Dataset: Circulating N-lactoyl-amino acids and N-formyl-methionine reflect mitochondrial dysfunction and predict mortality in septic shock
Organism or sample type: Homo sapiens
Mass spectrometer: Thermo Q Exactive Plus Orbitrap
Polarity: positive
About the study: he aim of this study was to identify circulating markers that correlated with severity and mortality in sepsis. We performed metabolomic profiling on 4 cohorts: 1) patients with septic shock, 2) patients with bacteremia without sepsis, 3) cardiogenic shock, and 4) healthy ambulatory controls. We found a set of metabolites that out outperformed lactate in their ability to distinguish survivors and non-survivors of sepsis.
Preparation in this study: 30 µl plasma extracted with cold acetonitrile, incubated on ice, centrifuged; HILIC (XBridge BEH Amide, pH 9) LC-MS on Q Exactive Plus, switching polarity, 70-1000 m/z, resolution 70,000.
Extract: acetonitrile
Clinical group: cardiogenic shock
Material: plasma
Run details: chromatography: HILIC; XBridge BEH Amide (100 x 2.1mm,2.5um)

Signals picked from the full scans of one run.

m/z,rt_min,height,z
180.066,3.17,6.1e6,-
105.034,3.17,5.3e6,1
118.065,3.17,1.5e6,1
247.144,3.19,8.7e7,1
286.201,3.19,1.3e7,1
250.105,3.19,5.5e6,1
360.203,3.19,2.0e6,1
114.066,3.21,5.1e8,1
113.035,3.21,4.9e6,1
136.048,3.21,2.6e6,1
248.164,3.23,1.4e6,1
114.066,3.26,8.8e8,1
227.125,3.26,1.1e8,1
115.070,3.26,4.0e7,1
115.063,3.26,1.0e7,1
228.122,3.26,2.4e6,1
186.070,3.26,2.1e6,1
123.079,3.26,1.8e6,-
100.076,3.26,1.6e6,1
74.096,3.26,1.4e6,-
113.035,3.28,1.8e6,-
166.072,3.36,4.9e6,1
115.050,3.38,1.4e6,1
74.097,3.40,1.4e6,-
247.093,3.42,2.4e6,1
115.050,3.42,1.9e6,1
116.107,3.49,3.5e6,1
181.053,3.57,3.8e6,1
167.092,3.61,1.3e6,1
464.192,3.63,3.9e6,1
338.050,3.63,3.3e6,-
340.047,3.63,2.5e6,-
547.305,3.63,2.2e6,1
414.300,3.63,1.8e6,1
336.053,3.63,1.6e6,-
265.119,3.67,7.0e7,1
130.050,3.67,7.6e6,1
713.067,3.67,5.9e6,1
711.070,3.67,4.8e6,1
717.061,3.67,2.6e6,1
709.073,3.67,2.3e6,1
446.054,3.67,1.9e6,-
91.054,3.67,1.8e6,1
444.057,3.67,1.7e6,-
248.092,3.67,1.7e6,1
84.044,3.67,1.5e6,1
448.051,3.67,1.3e6,-
313.085,3.69,4.9e6,1
280.154,3.69,3.3e6,1
151.039,3.71,3.2e6,1
226.071,3.71,1.4e6,-
466.317,3.77,5.8e6,1
121.029,3.77,5.2e6,1
430.295,3.77,2.3e6,1
448.306,3.77,2.2e6,1
196.061,3.77,2.1e6,1
130.061,3.77,2.0e6,1
483.343,3.77,1.6e6,1
255.227,3.79,4.3e7,1
246.170,3.79,4.1e6,1
364.197,3.79,2.3e6,1
128.071,3.81,1.7e6,1
186.113,3.81,1.6e6,1
146.027,3.83,6.0e6,1
122.081,3.83,1.4e6,1
266.139,3.85,2.5e6,1
158.027,3.94,5.1e6,1
205.097,4.06,1.6e8,1
188.071,4.06,1.0e8,1
227.079,4.06,2.3e7,1
243.053,4.06,1.2e7,1
409.187,4.06,5.7e6,1
249.061,4.06,4.6e6,1
159.092,4.06,3.9e6,1
132.081,4.06,1.7e6,1
118.123,4.06,1.3e6,1
175.071,4.08,3.8e6,1
146.060,4.08,3.4e6,1
144.081,4.08,1.7e6,1
296.149,4.08,1.3e6,1
118.065,4.10,3.2e6,1
166.086,4.12,2.3e8,1
120.081,4.12,9.6e7,1
103.054,4.12,7.0e6,1
131.049,4.12,2.0e6,-
149.060,4.12,1.9e6,1
595.349,4.12,1.6e6,1
107.049,4.12,1.4e6,1
209.092,4.14,1.2e7,1
231.074,4.14,4.3e6,1
192.066,4.14,2.2e6,1
235.173,4.16,4.3e7,1
232.154,4.18,1.3e7,1
154.061,4.18,1.2e7,1
86.096,4.18,4.1e6,-
263.110,4.18,3.6e6,1
132.102,4.24,1.8e8,1
86.096,4.24,5.8e7,1
133.105,4.24,1.2e7,1
115.087,4.30,1.5e6,1
267.059,4.32,9.0e6,1
202.119,4.34,1.0e7,1
242.100,4.36,6.7e6,1
220.118,4.36,4.8e6,1
246.109,4.38,1.5e6,1
209.102,4.38,1.3e6,-
221.092,4.42,1.3e6,-
132.102,4.44,1.2e8,1
86.097,4.44,5.7e7,1
133.105,4.44,8.4e6,1
87.100,4.44,3.3e6,1
221.045,4.44,1.6e6,1
176.066,4.44,1.3e6,1
199.064,4.44,1.3e6,1
130.086,4.46,6.2e7,1
131.090,4.46,4.2e6,1
148.097,4.46,2.2e6,1
244.079,4.52,5.4e6,1
146.081,4.52,3.6e6,1
139.050,4.52,2.4e6,1
175.058,4.52,2.2e6,1
86.060,4.54,5.6e6,1
142.086,4.54,3.1e6,1
168.063,4.54,2.6e6,1
221.158,4.56,4.0e7,1
150.059,4.56,3.6e7,1
218.139,4.56,2.7e7,1
133.032,4.56,9.6e6,1
158.118,4.56,4.5e6,1
104.053,4.56,3.7e6,1
246.095,4.58,1.8e6,-
104.107,4.60,5.1e7,-
140.068,4.64,6.6e6,1
257.147,4.64,2.5e6,1
144.102,4.66,1.0e9,1
287.197,4.66,2.1e8,1
118.086,4.66,1.9e8,1
145.105,4.66,7.9e7,1
261.181,4.66,4.9e7,1
309.178,4.66,2.2e7,1
166.084,4.66,2.1e7,1
119.090,4.66,1.0e7,1
283.163,4.66,9.0e6,1
84.081,4.66,4.4e6,1
235.165,4.66,3.2e6,1
182.058,4.66,2.1e6,1
325.152,4.66,1.7e6,1
430.291,4.66,1.5e6,-
130.086,4.68,4.4e7,1
247.202,4.68,2.3e7,1
221.186,4.68,1.8e6,1
156.077,4.70,3.5e6,1
144.093,4.70,1.4e6,-
202.155,4.72,2.1e7,1
411.049,4.74,4.0e6,1
176.139,4.74,2.0e6,1
203.150,4.74,1.3e6,-
104.107,4.76,1.6e8,1
105.110,4.76,9.1e6,1
380.095,4.76,4.8e6,1
119.049,4.76,2.4e6,-
179.005,4.76,2.4e6,-
375.140,4.76,1.9e6,1
539.187,4.76,1.8e6,1
402.077,4.76,1.2e6,1
182.081,4.78,7.6e7,1
165.055,4.78,1.4e7,1
136.076,4.78,1.3e7,1
147.044,4.78,1.7e6,-
91.054,4.78,1.3e6,1
372.066,4.80,1.7e6,1
138.055,4.82,2.5e7,1
509.177,4.82,2.1e7,1
72.081,4.82,5.9e6,-
148.097,4.82,1.8e6,-
699.162,4.82,1.5e6,-
350.085,4.84,4.1e7,1
345.129,4.84,3.4e7,1
152.071,4.84,2.4e7,1
328.103,4.84,1.3e7,1
366.058,4.84,1.3e7,1
386.156,4.84,9.3e6,1
119.016,4.84,3.7e6,1
677.180,4.84,2.2e6,1
463.138,4.84,1.5e6,1
445.182,4.86,4.8e7,1
72.081,4.86,3.6e7,1
148.097,4.86,7.7e6,1
475.192,4.86,6.9e6,1
136.076,4.86,3.2e6,-
485.163,4.86,2.0e6,1
110.060,4.86,1.4e6,-
160.097,4.88,1.9e8,1
218.150,4.88,8.1e6,1
453.117,4.88,1.9e6,1
319.186,4.88,1.7e6,-
126.022,4.90,5.0e7,1
158.067,4.90,1.8e6,-
212.103,4.90,1.7e6,1
456.223,4.90,1.7e6,1
243.101,4.90,1.5e6,1
72.081,4.92,2.8e7,1
171.076,4.94,3.0e6,1
104.071,4.96,1.6e7,1
204.123,4.98,2.4e8,1
207.142,4.98,1.1e8,1
85.028,4.98,2.9e6,-
226.105,4.98,1.5e6,1
229.155,5.00,2.0e7,1
443.166,5.00,2.1e6,1
130.086,5.02,1.2e7,1
182.079,5.02,6.1e6,-
141.066,5.02,3.2e6,-
180.049,5.02,2.2e6,1
160.034,5.02,1.7e6,-
138.053,5.04,7.8e6,1
137.071,5.04,6.3e6,1
169.986,5.04,2.1e6,-
166.084,5.04,1.8e6,-
140.068,5.04,1.2e6,-
116.071,5.05,6.9e8,1
117.074,5.05,4.0e7,1
70.065,5.05,1.5e7,1
205.068,5.07,4.8e6,1
148.004,5.07,4.4e6,1
173.092,5.07,3.5e6,1
389.136,5.07,2.1e6,1
241.155,5.07,1.7e6,1
203.053,5.09,1.1e8,1
209.073,5.09,8.4e7,1
144.102,5.09,5.8e6,-
208.069,5.09,5.7e6,-
126.022,5.09,5.2e6,-
244.079,5.09,4.8e6,1
250.099,5.09,3.8e6,1
186.113,5.09,2.1e6,1
412.196,5.09,1.7e6,1
219.027,5.09,1.6e6,-
383.116,5.09,1.5e6,1
118.086,5.11,1.1e7,-
182.048,5.11,1.6e6,-
118.123,5.11,1.3e6,1
225.047,5.11,1.3e6,-
141.066,5.13,1.8e7,1
282.120,5.13,5.7e6,1
198.088,5.13,1.8e6,-
248.149,5.15,2.7e6,1
147.047,5.15,2.6e6,-
161.092,5.15,1.6e6,1
204.134,5.15,1.4e6,1
157.061,5.15,1.2e6,1
198.097,5.17,6.5e6,1
204.118,5.17,5.2e6,-
182.081,5.17,4.1e6,1
180.087,5.17,3.3e6,1
186.107,5.17,2.6e6,1
312.111,5.17,1.7e6,1
247.093,5.19,4.5e6,1
104.071,5.21,1.6e7,1
120.066,5.21,5.6e6,1
148.097,5.21,2.2e6,-
132.066,5.21,1.8e6,1
74.060,5.21,1.5e6,-
286.120,5.23,2.0e6,-
162.113,5.25,3.0e7,1
412.197,5.25,4.5e6,1
230.096,5.25,3.7e6,1
252.078,5.25,3.6e6,1
106.086,5.25,3.0e6,1
343.064,5.25,2.9e6,1
128.071,5.25,2.4e6,1
344.134,5.25,1.4e6,1
263.074,5.25,1.3e6,1
302.121,5.27,2.4e6,1
308.141,5.27,1.8e6,-
127.050,5.27,1.4e6,-
169.036,5.29,7.6e6,1
130.086,5.29,6.5e6,1
280.139,5.29,5.5e6,1
286.159,5.29,4.0e6,1
148.097,5.29,2.8e6,1
269.124,5.29,2.5e6,1
426.212,5.31,1.6e7,1
134.081,5.31,6.2e6,1
428.192,5.31,1.9e6,1
295.129,5.31,1.6e6,-
90.055,5.31,1.3e6,1
122.081,5.33,3.7e6,1
131.118,5.33,2.7e6,1
148.043,5.33,2.3e6,-
233.063,5.33,2.1e6,1
417.198,5.33,1.9e6,1
277.090,5.35,5.7e6,1
293.064,5.37,3.6e6,-
219.027,5.37,1.6e6,-
225.047,5.37,1.6e6,-
184.074,5.45,1.6e6,-
182.058,5.45,1.4e6,1
156.042,5.45,1.3e6,1
136.940,5.49,2.9e8,1
234.917,5.49,1.4e8,1
332.894,5.49,1.1e8,1
176.875,5.49,7.6e7,-
430.871,5.49,2.1e7,1
528.848,5.49,1.8e7,1
178.873,5.49,1.7e7,1
290.884,5.49,1.4e7,1
626.825,5.49,1.2e7,1
372.829,5.49,9.1e6,1
470.806,5.49,4.3e6,1
336.890,5.49,3.2e6,1
666.760,5.49,3.1e6,1
724.802,5.49,3.0e6,1
192.907,5.49,3.0e6,-
316.920,5.49,2.6e6,1
274.852,5.49,2.2e6,1
238.913,5.49,2.2e6,-
568.783,5.49,2.1e6,1
218.943,5.49,2.1e6,1
764.737,5.49,2.0e6,1
334.874,5.49,1.9e6,1
140.936,5.49,1.8e6,-
628.803,5.49,1.8e6,1
530.827,5.49,1.6e6,1
532.845,5.49,1.5e6,1
119.925,5.51,2.6e6,-
364.931,5.53,1.3e7,1
170.975,5.53,7.7e6,-
361.921,5.53,6.5e6,1
263.944,5.53,5.3e6,1
462.908,5.53,3.5e6,1
560.885,5.53,3.4e6,1
658.862,5.53,3.0e6,1
459.898,5.53,1.6e6,1
557.875,5.53,1.6e6,-
655.852,5.53,1.4e6,1
690.898,5.53,1.3e6,-
168.977,5.54,5.2e7,-
165.967,5.54,2.7e7,1
93.065,5.54,1.6e7,-
266.954,5.54,1.1e7,1
90.055,5.54,6.4e6,1
295.981,5.54,2.1e6,-
298.990,5.54,2.1e6,-
322.920,5.54,2.0e6,-
393.957,5.54,1.9e6,-
396.967,5.54,1.9e6,-
137.944,5.56,5.5e6,-
96.928,5.56,5.2e6,-
136.947,5.56,1.4e6,-
94.930,5.58,3.4e7,-
173.052,5.58,8.6e6,1
132.077,5.58,6.0e6,-
207.989,5.58,5.9e6,-
211.007,5.58,5.4e6,-
135.096,5.58,5.3e6,-
246.004,5.58,2.0e6,1
305.966,5.58,1.3e6,-
343.981,5.58,1.3e6,-
90.055,5.60,2.8e6,-
114.032,5.62,8.5e6,-
307.102,5.62,4.4e6,-
298.045,5.62,2.1e6,-
330.819,5.62,1.7e6,-
209.125,5.64,1.6e8,1
200.068,5.64,1.0e8,1
140.995,5.64,9.0e6,1
370.230,5.64,5.3e6,-
379.286,5.64,4.0e6,-
203.087,5.64,2.2e6,-
361.173,5.64,1.9e6,-
208.119,5.64,1.6e6,-
332.274,5.66,4.8e6,1
195.977,5.66,4.1e6,-
76.076,5.66,3.4e6,1
341.331,5.66,3.0e6,-
102.055,5.66,1.7e6,-
171.169,5.68,2.6e8,1
120.066,5.68,9.3e6,1
165.131,5.68,4.9e6,1
170.163,5.68,2.4e6,-
323.218,5.68,2.2e6,1
162.113,5.70,2.4e8,1
151.144,5.70,2.9e6,-
317.056,5.70,1.7e6,-
170.093,5.70,1.4e6,-
153.159,5.72,5.9e7,1
129.066,5.72,2.3e7,-
160.902,5.72,9.3e6,-
218.943,5.72,3.9e6,-
144.102,5.72,1.7e6,-
144.928,5.74,2.0e7,-
191.114,5.74,1.6e7,-
120.966,5.74,1.3e7,-
242.962,5.74,6.3e6,-
175.140,5.74,4.4e6,-
300.947,5.74,3.4e6,-
173.030,5.74,3.2e6,-
78.046,5.74,1.6e6,-
151.048,5.74,1.5e6,-
